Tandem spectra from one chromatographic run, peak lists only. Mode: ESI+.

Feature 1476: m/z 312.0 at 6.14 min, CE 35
177.1(44)
179.1(21)
203.9(209)
205.9(96)
208.2(21)
209.3(42)
210.2(54)
211.1(77)
242.0(35)
245.1(29)
246.0(539)
247.0(114)
248.1(275)
249.1(40)
269.1(40)
270.0(482)
283.0(88)
284.0(999)

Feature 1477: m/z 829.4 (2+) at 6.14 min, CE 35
583.3(999)
584.4(189)
632.0(72)
644.9(69)
680.4(125)
701.2(122)
709.9(189)
710.5(83)
811.6(124)
812.5(138)
820.7(78)
960.5(60)
978.4(124)
1057.4(164)
1058.4(391)
1059.5(141)
1075.4(233)
1076.5(110)

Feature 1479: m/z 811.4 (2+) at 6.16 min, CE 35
665.8(129)
666.6(89)
680.0(658)
681.0(136)
722.4(93)
723.2(121)
727.7(83)
736.4(999)
737.1(947)
765.0(139)
787.9(165)
788.5(139)
793.8(87)
801.6(91)
1065.5(105)
1164.6(229)
1165.5(148)
1221.5(108)

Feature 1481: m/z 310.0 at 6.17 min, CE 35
175.0(30)
177.1(44)
202.0(97)
204.0(171)
208.1(58)
209.2(49)
210.0(27)
211.1(42)
225.0(19)
240.0(22)
244.1(295)
245.2(67)
246.1(508)
247.1(66)
268.0(344)
282.0(999)
288.8(16)
291.3(23)

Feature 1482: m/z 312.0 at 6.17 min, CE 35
129.0(72)
177.1(44)
204.1(204)
206.0(50)
208.1(62)
211.2(74)
220.1(41)
246.0(582)
247.1(80)
248.1(237)
268.1(68)
269.9(371)
283.2(80)
284.1(999)
291.1(40)
293.2(55)
294.0(73)
296.9(43)

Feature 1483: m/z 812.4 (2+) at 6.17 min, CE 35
666.2(48)
667.0(114)
679.8(59)
680.7(480)
681.4(118)
723.7(121)
736.3(103)
737.3(999)
738.0(276)
789.0(248)
794.5(90)
802.7(77)
1066.5(54)
1067.4(59)
1164.5(47)
1165.5(95)
1166.5(129)
1223.6(49)

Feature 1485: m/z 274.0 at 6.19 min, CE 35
177.3(336)
202.1(393)
217.0(240)
229.9(264)
231.0(404)
232.1(159)
233.0(999)
244.3(246)
246.0(794)
246.9(682)
251.1(434)
253.1(190)
255.7(193)
256.3(359)
259.0(302)
261.8(158)
265.1(236)
266.2(300)

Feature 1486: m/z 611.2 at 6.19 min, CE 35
195.1(161)
196.2(54)
236.2(57)
365.3(65)
366.2(137)
368.2(77)
369.3(75)
397.3(469)
398.3(999)
399.2(118)
436.3(61)
437.2(142)
448.2(466)
449.2(943)
450.3(181)
578.3(368)
579.4(81)
593.4(50)

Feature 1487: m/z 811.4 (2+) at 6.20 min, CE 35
666.1(125)
679.8(236)
680.6(338)
722.7(126)
736.6(999)
737.6(198)
788.2(183)
789.1(32)
793.6(87)
801.8(65)
994.4(30)
1065.5(84)
1066.6(38)
1164.6(126)
1165.6(95)
1166.6(32)
1221.6(56)
1222.5(40)

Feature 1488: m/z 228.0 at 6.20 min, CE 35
102.2(12)
132.4(10)
175.1(16)
186.9(999)
204.9(27)
207.2(15)
209.3(44)
210.1(76)
211.2(24)
212.2(13)
214.1(19)

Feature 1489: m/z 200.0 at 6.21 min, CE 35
69.1(10)
98.0(12)
122.2(10)
156.1(12)
159.0(999)
177.0(19)

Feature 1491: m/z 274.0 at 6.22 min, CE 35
163.2(96)
173.2(101)
175.3(81)
189.2(105)
199.1(86)
210.0(135)
214.3(86)
217.2(94)
228.2(90)
230.0(110)
230.9(227)
232.0(161)
232.9(999)
246.3(196)
247.0(173)
250.9(124)
253.2(308)
255.6(267)

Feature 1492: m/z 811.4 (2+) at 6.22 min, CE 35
665.8(75)
666.5(79)
680.1(481)
681.1(75)
722.6(121)
723.5(47)
736.6(999)
737.6(173)
788.2(195)
793.2(77)
794.1(58)
801.7(69)
994.4(39)
1065.4(86)
1164.6(156)
1165.6(110)
1221.5(65)
1222.5(47)

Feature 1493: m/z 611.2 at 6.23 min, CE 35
195.1(168)
196.0(92)
236.1(69)
365.2(84)
366.3(147)
368.3(59)
369.3(102)
397.2(467)
398.3(940)
399.3(195)
436.3(80)
437.2(130)
448.3(449)
449.2(999)
450.3(157)
578.3(390)
579.3(53)
593.2(58)

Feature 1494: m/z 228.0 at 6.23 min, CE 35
88.0(22)
95.2(17)
99.0(18)
115.9(16)
121.3(19)
129.0(20)
175.3(16)
184.0(48)
187.0(999)
193.2(31)
197.4(23)
200.0(53)
207.0(19)
209.4(63)
210.3(79)
211.2(37)
212.2(24)
219.9(19)

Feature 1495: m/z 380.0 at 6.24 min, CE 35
290.0(11)
310.1(37)
311.3(187)
312.0(999)
339.0(19)

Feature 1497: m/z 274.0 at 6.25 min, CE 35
146.6(134)
163.1(151)
173.3(135)
201.1(272)
203.3(189)
216.9(223)
228.1(478)
229.8(500)
231.1(212)
232.1(247)
232.9(999)
246.1(630)
246.9(412)
250.9(172)
255.5(849)
256.2(285)
260.2(136)
265.7(261)

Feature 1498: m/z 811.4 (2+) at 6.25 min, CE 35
666.1(136)
680.1(451)
681.0(101)
722.6(130)
736.6(999)
737.6(164)
788.2(196)
789.1(49)
793.6(77)
801.7(48)
994.5(33)
1065.5(69)
1066.6(47)
1164.5(174)
1165.5(95)
1166.6(33)
1221.6(53)
1222.5(49)

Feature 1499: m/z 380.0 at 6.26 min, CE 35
290.1(11)
310.1(15)
311.9(999)

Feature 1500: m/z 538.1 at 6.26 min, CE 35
208.2(83)
281.0(655)
282.1(487)
283.0(891)
300.8(85)
424.0(164)
445.9(195)
469.9(84)
472.4(95)
491.8(208)
496.7(169)
503.6(216)
504.9(875)
509.3(99)
519.9(847)
521.0(999)
522.0(190)
523.0(166)

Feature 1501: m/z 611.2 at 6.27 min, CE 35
195.1(150)
196.1(60)
236.2(72)
355.1(59)
366.2(114)
368.2(69)
369.3(96)
397.3(446)
398.2(999)
399.2(170)
436.2(80)
437.2(142)
448.2(431)
449.2(994)
450.2(173)
578.3(380)
579.3(67)
593.2(61)

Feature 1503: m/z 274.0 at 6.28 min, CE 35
135.4(201)
163.3(284)
189.2(222)
201.0(259)
203.6(278)
214.2(253)
217.3(562)
230.0(837)
230.9(476)
232.9(999)
234.0(220)
242.0(227)
245.4(405)
246.1(530)
246.9(287)
253.7(322)
255.3(566)
256.3(359)

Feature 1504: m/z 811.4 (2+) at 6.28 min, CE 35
666.0(169)
679.9(416)
680.5(395)
722.7(179)
727.8(78)
736.4(999)
737.1(806)
788.1(239)
789.0(73)
793.2(107)
794.1(71)
801.7(105)
1065.5(105)
1066.6(73)
1164.6(227)
1165.6(149)
1221.5(102)
1222.7(68)

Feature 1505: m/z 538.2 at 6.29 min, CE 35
281.2(578)
282.2(256)
283.2(584)
298.7(129)
299.7(147)
444.1(101)
472.0(102)
491.0(101)
491.8(98)
502.5(94)
504.2(210)
505.0(999)
508.8(96)
509.5(260)
519.5(280)
520.4(867)
521.1(694)
522.1(191)

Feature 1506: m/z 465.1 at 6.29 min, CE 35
149.1(80)
195.0(226)
196.1(74)
209.2(61)
283.1(69)
297.0(85)
298.9(163)
318.8(172)
373.0(152)
381.9(68)
390.9(98)
418.8(256)
423.7(359)
424.4(131)
441.4(88)
447.0(999)
449.3(212)
450.0(73)

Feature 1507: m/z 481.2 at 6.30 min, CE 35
318.9(29)
395.0(47)
435.0(30)
437.1(31)
438.3(16)
439.8(999)
443.1(21)
443.9(15)
445.3(20)
446.1(35)
452.7(17)
457.4(43)
463.1(31)
463.8(30)
465.3(21)
466.0(68)
466.9(16)
467.8(24)

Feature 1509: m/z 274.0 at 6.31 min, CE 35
121.1(209)
149.2(218)
159.1(326)
189.3(208)
201.4(176)
202.1(186)
203.2(217)
217.2(490)
228.1(317)
229.9(587)
231.0(812)
232.3(196)
233.1(415)
246.0(343)
246.9(357)
255.3(580)
256.1(999)
265.2(198)

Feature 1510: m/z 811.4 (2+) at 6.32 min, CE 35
666.0(80)
679.8(232)
680.5(291)
722.8(140)
736.6(999)
737.4(155)
738.1(39)
788.2(154)
788.9(67)
793.6(71)
801.7(47)
994.5(37)
1065.4(61)
1066.5(39)
1164.6(147)
1165.6(101)
1221.5(48)
1222.6(56)

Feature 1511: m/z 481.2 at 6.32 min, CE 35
318.9(38)
390.9(31)
395.0(26)
408.9(16)
419.3(21)
420.0(18)
434.6(61)
438.0(28)
439.9(999)
445.1(35)
448.9(13)
457.4(34)
462.4(16)
463.3(32)
464.0(18)
465.4(22)
466.3(17)
481.0(18)

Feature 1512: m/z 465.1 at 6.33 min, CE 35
194.9(177)
208.9(175)
210.1(118)
283.1(123)
289.2(120)
318.8(195)
373.1(240)
402.9(123)
419.0(453)
420.8(200)
422.3(178)
423.8(616)
431.0(165)
441.1(127)
446.2(168)
447.0(999)
449.8(233)
450.9(119)

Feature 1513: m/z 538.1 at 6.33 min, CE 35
281.1(575)
282.0(235)
283.1(689)
326.2(67)
353.3(66)
462.2(94)
477.8(67)
485.5(64)
491.9(85)
496.7(181)
503.7(212)
504.9(579)
506.4(82)
510.2(71)
515.5(85)
519.3(188)
520.0(837)
521.0(999)

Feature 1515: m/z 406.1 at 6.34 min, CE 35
314.0(116)
316.0(125)
316.9(999)
332.3(150)
350.6(296)
361.5(819)
362.6(187)
365.0(954)
375.5(140)
380.3(143)
382.7(432)
383.6(182)
385.4(261)
387.7(315)
390.7(663)
391.7(432)
393.2(145)
398.4(164)

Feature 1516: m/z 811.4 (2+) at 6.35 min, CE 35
666.1(142)
679.8(274)
680.5(271)
722.6(104)
727.7(36)
736.5(999)
737.5(156)
788.1(162)
789.0(47)
793.6(80)
801.7(60)
994.5(42)
1065.5(68)
1066.5(42)
1164.6(151)
1165.6(95)
1221.5(63)
1222.6(34)

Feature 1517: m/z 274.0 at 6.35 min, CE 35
149.2(206)
159.1(291)
202.1(452)
203.1(294)
217.4(295)
227.7(521)
230.1(435)
231.2(410)
233.0(978)
246.1(437)
248.0(397)
250.3(202)
255.3(999)
255.9(907)
257.9(298)
259.0(289)
260.4(300)
264.9(266)

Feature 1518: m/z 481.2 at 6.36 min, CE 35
223.0(14)
318.8(26)
389.0(14)
407.6(16)
434.9(55)
436.0(13)
438.9(45)
439.9(999)
442.4(13)
443.1(42)
444.7(23)
446.1(15)
455.8(13)
457.5(22)
463.3(42)
465.3(15)
466.3(24)
467.0(15)

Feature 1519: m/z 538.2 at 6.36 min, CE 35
281.0(584)
281.9(228)
283.2(507)
298.0(50)
300.2(69)
335.5(103)
393.0(76)
446.0(105)
462.5(177)
478.3(55)
491.9(102)
496.8(187)
503.9(129)
505.0(703)
506.0(72)
520.0(841)
520.9(999)
522.0(92)

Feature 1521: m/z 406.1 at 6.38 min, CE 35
280.9(177)
315.7(181)
316.9(999)
318.6(104)
350.1(163)
350.9(155)
359.9(201)
362.0(183)
362.7(165)
365.0(241)
367.9(133)
372.9(123)
383.2(361)
391.1(684)
392.5(154)
396.6(138)
398.7(83)
402.1(103)

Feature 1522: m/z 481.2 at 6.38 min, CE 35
318.8(19)
335.1(14)
364.0(13)
366.8(22)
394.9(13)
422.2(21)
434.8(33)
437.8(12)
439.8(999)
443.1(13)
445.1(20)
448.7(18)
449.7(12)
451.0(17)
458.8(12)
463.2(68)
465.0(13)
466.1(56)

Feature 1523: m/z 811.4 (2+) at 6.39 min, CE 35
666.0(161)
680.1(694)
681.0(145)
722.7(269)
727.9(79)
736.3(788)
737.0(999)
787.8(138)
788.6(149)
794.0(60)
801.7(79)
1065.4(103)
1066.5(70)
1164.5(211)
1165.5(180)
1166.5(68)
1221.6(115)
1222.6(62)

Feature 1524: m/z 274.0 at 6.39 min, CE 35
163.0(482)
177.4(213)
189.3(354)
201.2(445)
202.3(321)
203.2(704)
215.2(169)
217.1(884)
230.0(487)
231.1(248)
231.9(181)
232.9(342)
246.2(513)
248.1(184)
255.3(999)
256.0(387)
265.2(379)
266.0(199)

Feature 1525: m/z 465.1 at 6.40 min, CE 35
195.1(146)
209.2(104)
283.0(142)
364.2(86)
370.7(105)
373.0(304)
374.9(118)
406.1(93)
409.0(88)
418.9(208)
420.9(84)
423.9(630)
434.7(152)
447.0(999)
448.8(148)
449.8(161)
456.2(150)
465.3(141)

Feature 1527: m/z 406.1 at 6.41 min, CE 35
315.9(234)
316.9(999)
351.0(329)
362.0(374)
364.8(539)
375.6(157)
379.5(245)
380.3(334)
382.7(495)
383.9(173)
386.1(151)
388.0(369)
389.1(157)
390.4(352)
391.2(507)
398.0(178)
402.1(155)
403.9(198)

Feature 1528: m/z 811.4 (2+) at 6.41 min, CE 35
666.1(142)
679.8(237)
680.5(277)
722.4(85)
723.0(72)
727.6(42)
736.6(999)
737.5(217)
787.9(118)
788.6(92)
793.2(64)
794.1(58)
801.6(69)
994.4(41)
1065.5(72)
1164.6(176)
1165.6(100)
1221.6(55)

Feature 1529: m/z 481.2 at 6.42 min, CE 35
367.0(18)
394.7(13)
396.4(17)
408.5(15)
421.6(14)
423.4(18)
434.9(43)
435.7(28)
436.8(13)
439.9(999)
445.3(14)
449.0(16)
452.6(28)
455.6(13)
457.6(26)
463.5(43)
466.0(26)
467.2(22)

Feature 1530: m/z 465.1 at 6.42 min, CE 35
195.3(191)
211.3(151)
283.1(333)
329.0(156)
373.1(213)
393.0(285)
394.3(174)
419.3(331)
420.1(285)
421.1(141)
423.9(621)
437.8(399)
441.6(214)
446.3(999)
447.1(601)
449.1(154)
450.1(360)
451.0(233)

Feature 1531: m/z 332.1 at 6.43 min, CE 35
274.3(261)
276.2(221)
277.1(230)
286.1(382)
288.1(775)
291.0(999)
294.2(203)
301.9(200)
304.0(470)
305.0(569)
305.9(731)
307.2(185)
311.5(274)
313.1(554)
313.9(881)
317.0(823)
322.5(310)
330.0(229)

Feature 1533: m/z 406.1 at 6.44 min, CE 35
262.3(140)
265.3(74)
315.7(119)
316.9(999)
332.0(90)
361.9(208)
362.7(335)
365.0(258)
377.0(99)
377.9(82)
382.9(127)
384.8(79)
387.6(202)
390.2(97)
392.0(145)
394.2(104)
395.7(92)
396.9(98)

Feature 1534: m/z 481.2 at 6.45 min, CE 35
379.1(12)
380.6(10)
383.2(13)
390.9(10)
421.1(19)
434.9(44)
439.9(999)
443.2(24)
448.6(14)
451.9(12)
456.4(17)
457.1(49)
457.8(13)
463.1(32)
465.0(26)
466.0(23)
473.4(10)

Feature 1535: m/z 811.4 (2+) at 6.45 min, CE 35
666.0(131)
667.0(42)
679.8(267)
680.6(300)
722.7(138)
736.6(999)
737.6(163)
788.1(194)
789.0(45)
793.2(57)
801.7(51)
994.5(38)
1065.5(72)
1164.5(181)
1165.6(92)
1166.6(49)
1221.5(63)
1222.6(46)

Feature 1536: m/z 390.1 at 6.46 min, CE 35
137.1(85)
149.1(104)
150.0(55)
152.1(63)
166.9(65)
217.2(57)
224.2(60)
282.2(204)
296.9(391)
298.0(999)
307.8(153)
334.0(69)
344.1(193)
346.9(52)
348.9(99)
357.2(60)
371.9(377)
375.1(194)

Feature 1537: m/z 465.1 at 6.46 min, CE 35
169.3(262)
196.1(348)
283.0(307)
360.8(240)
363.1(214)
372.5(208)
373.2(292)
380.1(369)
406.2(220)
419.0(738)
421.0(318)
424.0(395)
441.5(317)
446.3(361)
447.0(999)
448.9(290)
449.9(664)
456.5(278)

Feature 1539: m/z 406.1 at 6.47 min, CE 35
263.3(139)
283.4(168)
315.8(210)
316.9(999)
341.8(121)
350.4(119)
362.0(203)
362.9(545)
364.9(559)
365.9(157)
376.9(223)
378.9(415)
380.0(161)
384.7(337)
385.4(289)
387.4(199)
391.0(710)
392.0(132)

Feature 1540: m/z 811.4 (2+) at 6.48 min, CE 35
665.9(76)
666.6(57)
680.1(520)
681.1(77)
722.4(67)
723.1(79)
727.7(50)
736.6(999)
737.6(162)
788.1(184)
789.1(68)
793.2(65)
794.1(57)
801.7(61)
1065.6(61)
1164.5(184)
1165.5(97)
1221.6(67)

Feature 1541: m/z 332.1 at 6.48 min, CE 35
244.0(188)
247.2(181)
269.7(209)
273.8(250)
286.0(295)
287.9(315)
289.1(477)
291.0(917)
302.1(270)
304.0(490)
305.0(363)
313.4(487)
314.2(766)
315.9(265)
316.9(999)
320.6(221)
324.0(196)
330.0(232)

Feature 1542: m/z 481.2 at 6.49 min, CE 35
290.6(15)
335.0(16)
394.9(12)
407.0(17)
422.8(16)
434.9(36)
436.6(12)
439.9(999)
452.8(14)
453.8(20)
455.0(19)
456.4(27)
457.3(42)
457.9(15)
463.2(28)
465.1(29)
466.1(40)
480.9(39)

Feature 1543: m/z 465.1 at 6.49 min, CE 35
210.0(104)
223.0(127)
225.0(105)
297.0(112)
298.9(305)
373.2(289)
406.1(124)
409.0(109)
418.9(178)
421.0(100)
424.0(129)
433.9(169)
437.1(179)
446.8(999)
449.1(125)
450.1(101)
451.0(133)
455.6(94)

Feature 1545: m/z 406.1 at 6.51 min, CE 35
250.8(156)
282.2(168)
316.1(224)
316.9(999)
346.9(135)
361.8(229)
364.9(412)
377.6(142)
378.3(229)
380.0(145)
381.0(126)
384.8(165)
385.6(157)
388.0(153)
388.6(207)
390.8(719)
391.9(155)
397.9(168)

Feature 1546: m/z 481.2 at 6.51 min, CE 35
318.9(13)
389.2(10)
435.0(49)
436.5(19)
439.9(999)
443.2(18)
448.9(14)
452.9(12)
453.8(12)
456.8(26)
457.6(25)
465.1(24)
466.0(30)
473.5(12)

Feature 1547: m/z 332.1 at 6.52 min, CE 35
207.3(196)
249.4(321)
251.9(231)
258.2(241)
285.9(349)
288.0(241)
290.9(630)
302.0(355)
304.1(678)
308.6(386)
313.8(999)
314.6(270)
316.3(283)
317.0(669)
321.7(224)
323.3(458)
324.0(221)
331.8(224)

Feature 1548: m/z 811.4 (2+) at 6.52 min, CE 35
666.1(124)
680.1(462)
681.0(100)
722.7(139)
727.7(42)
736.6(999)
737.5(163)
787.9(96)
788.7(93)
793.2(69)
794.1(37)
802.2(42)
994.4(41)
1065.5(70)
1066.5(42)
1164.6(157)
1165.6(99)
1221.5(61)

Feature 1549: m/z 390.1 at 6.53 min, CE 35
137.0(69)
149.1(129)
167.8(86)
224.0(61)
278.0(94)
282.1(162)
297.1(432)
298.1(999)
308.1(139)
321.9(60)
344.0(132)
345.5(74)
349.0(150)
354.0(75)
362.2(71)
371.8(560)
375.1(109)
375.9(78)

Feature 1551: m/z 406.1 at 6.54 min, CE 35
223.8(114)
267.0(166)
290.0(105)
312.9(136)
315.9(339)
316.8(999)
333.7(151)
334.3(119)
340.6(153)
360.1(160)
362.8(172)
365.1(157)
378.2(199)
387.8(219)
390.2(231)
390.9(561)
391.9(110)
397.1(233)

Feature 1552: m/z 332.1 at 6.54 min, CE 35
201.1(156)
249.6(166)
260.4(243)
274.0(205)
275.9(216)
276.8(229)
286.0(324)
287.9(317)
289.0(570)
290.9(588)
304.0(999)
306.3(274)
309.3(268)
313.9(631)
315.3(223)
317.0(319)
326.7(200)
330.0(243)

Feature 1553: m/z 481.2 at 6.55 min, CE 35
294.9(13)
349.9(14)
366.9(15)
391.0(17)
394.7(14)
434.6(34)
435.8(18)
437.1(21)
439.9(999)
448.8(17)
450.9(20)
452.8(12)
453.7(13)
457.0(29)
463.2(35)
465.1(35)
466.1(73)
473.0(15)

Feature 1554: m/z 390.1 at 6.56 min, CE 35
134.0(43)
137.1(67)
149.0(56)
167.2(46)
224.1(126)
282.1(142)
296.9(256)
298.0(999)
321.9(75)
334.0(47)
343.9(212)
348.9(127)
354.0(78)
361.8(110)
366.6(45)
368.9(59)
371.9(596)
374.9(277)

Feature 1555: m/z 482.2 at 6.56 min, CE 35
368.2(45)
408.9(37)
413.1(44)
422.9(37)
423.9(42)
426.4(61)
436.0(136)
437.8(70)
439.0(81)
440.9(999)
450.1(33)
450.8(51)
453.0(130)
455.0(30)
458.4(55)
464.0(59)
466.2(142)
467.0(109)

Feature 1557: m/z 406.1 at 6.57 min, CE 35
267.7(209)
278.2(277)
316.9(828)
318.7(292)
360.7(228)
362.0(443)
363.1(342)
364.2(401)
365.4(294)
378.0(559)
379.8(479)
380.6(357)
385.0(484)
387.8(521)
390.5(672)
391.2(999)
398.8(556)
399.8(324)

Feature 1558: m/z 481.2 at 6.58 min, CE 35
318.9(14)
434.3(11)
435.2(32)
435.9(15)
436.8(15)
439.9(999)
444.9(11)
449.5(27)
451.2(21)
452.8(15)
457.0(19)
457.8(43)
462.1(11)
462.9(12)
464.8(14)
465.8(30)
467.8(22)

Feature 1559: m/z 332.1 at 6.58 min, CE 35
262.1(259)
274.0(387)
275.2(524)
276.8(327)
286.0(299)
287.1(539)
288.1(687)
291.0(978)
302.0(385)
303.9(795)
304.8(301)
307.1(284)
308.9(398)
310.1(340)
311.1(403)
313.8(999)
315.8(509)
316.9(923)

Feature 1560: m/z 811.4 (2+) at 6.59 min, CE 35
666.0(126)
679.8(310)
680.6(392)
722.6(132)
728.1(42)
736.6(999)
737.4(168)
788.2(188)
789.0(61)
793.6(75)
794.4(38)
801.7(71)
994.5(45)
1065.5(88)
1164.5(167)
1165.5(110)
1221.6(72)
1222.6(46)

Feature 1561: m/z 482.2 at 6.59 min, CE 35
369.1(53)
408.1(75)
423.0(97)
427.0(58)
435.8(211)
437.1(131)
438.1(70)
439.2(95)
440.4(722)
441.1(999)
451.2(100)
453.0(192)
454.8(69)
463.8(70)
465.7(86)
466.7(166)
467.7(227)
471.0(52)

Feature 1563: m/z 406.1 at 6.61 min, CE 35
316.9(999)
332.2(157)
332.9(228)
349.0(182)
350.1(212)
351.0(270)
359.8(196)
362.9(315)
365.0(326)
368.2(288)
380.1(407)
386.0(426)
388.0(443)
390.9(384)
394.3(129)
396.2(143)
396.9(192)
406.1(296)

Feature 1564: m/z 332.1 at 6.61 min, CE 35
218.2(319)
226.0(533)
259.6(324)
269.4(185)
287.2(218)
288.1(314)
289.3(200)
290.8(997)
293.4(220)
296.1(225)
302.1(246)
304.0(264)
305.0(331)
306.0(474)
310.0(199)
310.9(182)
313.9(720)
317.1(999)

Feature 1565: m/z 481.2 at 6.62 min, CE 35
416.4(15)
424.8(11)
434.8(38)
436.8(24)
437.7(24)
439.8(999)
442.9(10)
448.6(15)
452.9(23)
454.9(21)
456.0(19)
457.0(34)
457.6(51)
462.2(12)
463.1(30)
465.0(26)
466.0(50)

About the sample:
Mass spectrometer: LTQ-FT (Thermo Fisher Scientific)
Run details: a blank or control run
Project: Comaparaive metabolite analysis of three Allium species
